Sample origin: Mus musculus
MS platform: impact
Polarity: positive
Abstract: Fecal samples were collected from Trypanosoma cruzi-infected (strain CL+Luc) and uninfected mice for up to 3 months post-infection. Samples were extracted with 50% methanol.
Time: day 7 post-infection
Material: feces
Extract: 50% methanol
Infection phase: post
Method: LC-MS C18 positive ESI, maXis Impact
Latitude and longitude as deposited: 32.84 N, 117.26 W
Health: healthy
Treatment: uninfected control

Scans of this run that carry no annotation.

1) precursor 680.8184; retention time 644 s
Ion at 117.096, int. 60
Ion at 389.255, int. 69
Ion at 447.298, int. 80
Ion at 505.336, int. 68
Ion at 563.381, int. 62
Ion at 677.463, int. 94
Ion at 677.713, int. 76
Ion at 677.799, int. 100
Ion at 678.456, int. 77
Ion at 678.703, int. 77

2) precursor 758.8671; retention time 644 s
Ion at 99.086, int. 50
Ion at 117.096, int. 84
Ion at 157.127, int. 56
Ion at 175.138, int. 67
Ion at 233.179, int. 52
Ion at 737.503, int. 60
Ion at 755.176, int. 65
Ion at 755.508, int. 100
Ion at 755.845, int. 70
Ion at 756.184, int. 52

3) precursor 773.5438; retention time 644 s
Ion at 117.096, int. 100
Ion at 175.137, int. 92
Ion at 233.179, int. 50
Ion at 447.296, int. 59
Ion at 505.339, int. 55
Ion at 563.380, int. 53
Ion at 621.423, int. 51
Ion at 737.506, int. 55
Ion at 769.853, int. 54
Ion at 770.189, int. 61

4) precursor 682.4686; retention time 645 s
Ion at 117.096, int. 6
Ion at 431.282, int. 5
Ion at 433.280, int. 5
Ion at 447.295, int. 7
Ion at 505.337, int. 5
Ion at 563.379, int. 5
Ion at 621.420, int. 5
Ion at 665.447, int. 5
Ion at 679.462, int. 6
Ion at 682.469, int. 100

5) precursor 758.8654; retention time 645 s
Ion at 117.095, int. 100
Ion at 157.127, int. 50
Ion at 175.137, int. 91
Ion at 233.178, int. 51
Ion at 447.294, int. 59
Ion at 621.424, int. 51
Ion at 737.505, int. 55
Ion at 755.174, int. 64
Ion at 755.508, int. 82
Ion at 755.845, int. 68

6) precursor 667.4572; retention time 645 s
Ion at 389.253, int. 11
Ion at 409.269, int. 9
Ion at 438.290, int. 10
Ion at 447.295, int. 13
Ion at 467.312, int. 10
Ion at 505.336, int. 12
Ion at 621.420, int. 11
Ion at 648.113, int. 10
Ion at 648.444, int. 9
Ion at 667.458, int. 100

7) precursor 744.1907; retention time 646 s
Ion at 117.096, int. 77
Ion at 175.137, int. 58
Ion at 447.297, int. 39
Ion at 621.420, int. 35
Ion at 679.458, int. 44
Ion at 737.502, int. 37
Ion at 740.494, int. 41
Ion at 740.837, int. 89
Ion at 741.170, int. 100
Ion at 741.506, int. 80

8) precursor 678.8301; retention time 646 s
Ion at 117.096, int. 89
Ion at 175.137, int. 77
Ion at 389.254, int. 75
Ion at 409.271, int. 77
Ion at 433.281, int. 76
Ion at 447.296, int. 100
Ion at 460.304, int. 89
Ion at 505.337, int. 94
Ion at 621.419, int. 75
Ion at 665.444, int. 86

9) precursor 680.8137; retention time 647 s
Ion at 117.095, int. 85
Ion at 389.252, int. 78
Ion at 431.280, int. 72
Ion at 433.279, int. 82
Ion at 447.294, int. 100
Ion at 491.318, int. 77
Ion at 505.333, int. 90
Ion at 563.378, int. 81
Ion at 621.418, int. 90
Ion at 665.444, int. 81

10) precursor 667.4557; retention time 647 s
Ion at 117.095, int. 7
Ion at 389.251, int. 9
Ion at 409.268, int. 9
Ion at 438.289, int. 10
Ion at 447.294, int. 12
Ion at 467.309, int. 8
Ion at 505.335, int. 11
Ion at 563.376, int. 10
Ion at 621.419, int. 10
Ion at 667.455, int. 100

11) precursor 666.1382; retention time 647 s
Ion at 117.095, int. 62
Ion at 389.252, int. 68
Ion at 438.289, int. 64
Ion at 447.294, int. 93
Ion at 505.335, int. 81
Ion at 563.377, int. 71
Ion at 621.417, int. 79
Ion at 662.782, int. 77
Ion at 663.118, int. 100
Ion at 663.452, int. 79

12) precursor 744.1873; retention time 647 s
Ion at 117.095, int. 100
Ion at 157.126, int. 63
Ion at 175.136, int. 92
Ion at 447.292, int. 67
Ion at 505.334, int. 60
Ion at 621.417, int. 59
Ion at 737.500, int. 59
Ion at 740.832, int. 71
Ion at 741.166, int. 73
Ion at 741.499, int. 66

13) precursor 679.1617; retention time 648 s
Ion at 117.096, int. 87
Ion at 389.252, int. 70
Ion at 433.277, int. 78
Ion at 438.290, int. 72
Ion at 447.294, int. 100
Ion at 460.302, int. 74
Ion at 505.335, int. 83
Ion at 563.376, int. 76
Ion at 621.418, int. 77
Ion at 665.447, int. 78

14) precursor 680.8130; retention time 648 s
Ion at 117.095, int. 94
Ion at 389.252, int. 69
Ion at 431.280, int. 66
Ion at 433.278, int. 71
Ion at 447.293, int. 100
Ion at 491.318, int. 65
Ion at 505.334, int. 83
Ion at 563.377, int. 65
Ion at 621.416, int. 73
Ion at 665.444, int. 73

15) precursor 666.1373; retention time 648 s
Ion at 117.095, int. 61
Ion at 389.252, int. 79
Ion at 409.267, int. 67
Ion at 438.288, int. 69
Ion at 447.292, int. 99
Ion at 467.311, int. 68
Ion at 505.334, int. 100
Ion at 563.376, int. 88
Ion at 621.417, int. 88
Ion at 663.117, int. 55

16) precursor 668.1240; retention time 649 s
Ion at 380.247, int. 10
Ion at 389.251, int. 12
Ion at 409.268, int. 12
Ion at 438.289, int. 13
Ion at 447.292, int. 15
Ion at 467.309, int. 12
Ion at 505.334, int. 12
Ion at 563.375, int. 11
Ion at 621.417, int. 12
Ion at 668.124, int. 100

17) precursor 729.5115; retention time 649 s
Ion at 117.095, int. 53
Ion at 175.136, int. 53
Ion at 389.251, int. 40
Ion at 447.294, int. 38
Ion at 505.332, int. 46
Ion at 621.420, int. 42
Ion at 679.462, int. 45
Ion at 726.155, int. 61
Ion at 726.492, int. 100
Ion at 726.825, int. 43

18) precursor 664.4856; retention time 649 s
Ion at 117.095, int. 51
Ion at 389.252, int. 62
Ion at 409.269, int. 54
Ion at 438.289, int. 68
Ion at 447.293, int. 100
Ion at 467.311, int. 53
Ion at 496.330, int. 50
Ion at 505.334, int. 84
Ion at 563.376, int. 62
Ion at 621.417, int. 79

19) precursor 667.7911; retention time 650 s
Ion at 389.253, int. 8
Ion at 409.269, int. 7
Ion at 438.290, int. 9
Ion at 447.294, int. 11
Ion at 467.312, int. 8
Ion at 496.332, int. 6
Ion at 505.336, int. 9
Ion at 563.378, int. 8
Ion at 621.418, int. 9
Ion at 667.791, int. 100

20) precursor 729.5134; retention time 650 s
Ion at 117.096, int. 100
Ion at 175.137, int. 84
Ion at 447.293, int. 58
Ion at 475.307, int. 53
Ion at 504.331, int. 52
Ion at 505.336, int. 60
Ion at 563.377, int. 51
Ion at 621.419, int. 52
Ion at 679.462, int. 57
Ion at 726.491, int. 71

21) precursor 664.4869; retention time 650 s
Ion at 380.249, int. 56
Ion at 389.253, int. 82
Ion at 409.270, int. 73
Ion at 438.291, int. 74
Ion at 447.294, int. 100
Ion at 467.311, int. 70
Ion at 496.332, int. 53
Ion at 505.335, int. 82
Ion at 563.378, int. 73
Ion at 621.420, int. 91

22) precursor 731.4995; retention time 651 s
Ion at 117.095, int. 6
Ion at 417.265, int. 6
Ion at 446.288, int. 7
Ion at 447.294, int. 6
Ion at 475.309, int. 7
Ion at 504.330, int. 7
Ion at 505.334, int. 6
Ion at 621.418, int. 6
Ion at 679.460, int. 6
Ion at 731.501, int. 100

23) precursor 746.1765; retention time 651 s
Ion at 117.096, int. 8
Ion at 438.290, int. 7
Ion at 439.281, int. 8
Ion at 447.293, int. 8
Ion at 468.303, int. 9
Ion at 497.322, int. 7
Ion at 505.335, int. 6
Ion at 621.419, int. 7
Ion at 737.500, int. 6
Ion at 746.175, int. 100

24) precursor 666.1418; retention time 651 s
Ion at 117.096, int. 58
Ion at 389.255, int. 80
Ion at 409.271, int. 62
Ion at 438.292, int. 66
Ion at 447.296, int. 100
Ion at 467.314, int. 61
Ion at 496.333, int. 49
Ion at 505.338, int. 90
Ion at 563.379, int. 85
Ion at 621.422, int. 91

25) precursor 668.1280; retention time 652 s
Ion at 389.254, int. 11
Ion at 409.271, int. 11
Ion at 438.292, int. 12
Ion at 447.296, int. 14
Ion at 467.312, int. 11
Ion at 496.335, int. 8
Ion at 505.337, int. 11
Ion at 563.379, int. 10
Ion at 621.421, int. 12
Ion at 668.129, int. 100

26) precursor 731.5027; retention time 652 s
Ion at 417.267, int. 7
Ion at 446.291, int. 7
Ion at 447.296, int. 7
Ion at 475.310, int. 7
Ion at 504.331, int. 7
Ion at 505.336, int. 7
Ion at 563.379, int. 6
Ion at 621.421, int. 6
Ion at 679.463, int. 6
Ion at 731.503, int. 100

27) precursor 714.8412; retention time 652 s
Ion at 117.096, int. 62
Ion at 419.262, int. 47
Ion at 447.296, int. 50
Ion at 453.297, int. 45
Ion at 505.338, int. 45
Ion at 621.420, int. 47
Ion at 679.463, int. 46
Ion at 711.485, int. 68
Ion at 711.820, int. 100
Ion at 712.156, int. 61

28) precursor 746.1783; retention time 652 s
Ion at 117.096, int. 6
Ion at 409.271, int. 7
Ion at 439.281, int. 8
Ion at 447.295, int. 7
Ion at 468.304, int. 8
Ion at 497.326, int. 6
Ion at 505.336, int. 6
Ion at 526.343, int. 7
Ion at 737.505, int. 7
Ion at 746.178, int. 100

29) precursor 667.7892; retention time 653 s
Ion at 389.251, int. 7
Ion at 409.268, int. 7
Ion at 438.289, int. 7
Ion at 447.293, int. 10
Ion at 467.310, int. 6
Ion at 496.331, int. 6
Ion at 505.335, int. 8
Ion at 563.375, int. 7
Ion at 621.417, int. 8
Ion at 667.790, int. 100

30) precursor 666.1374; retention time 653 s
Ion at 117.095, int. 54
Ion at 389.252, int. 76
Ion at 409.267, int. 62
Ion at 438.289, int. 66
Ion at 447.293, int. 100
Ion at 467.310, int. 52
Ion at 496.331, int. 50
Ion at 505.334, int. 83
Ion at 563.377, int. 86
Ion at 621.418, int. 87
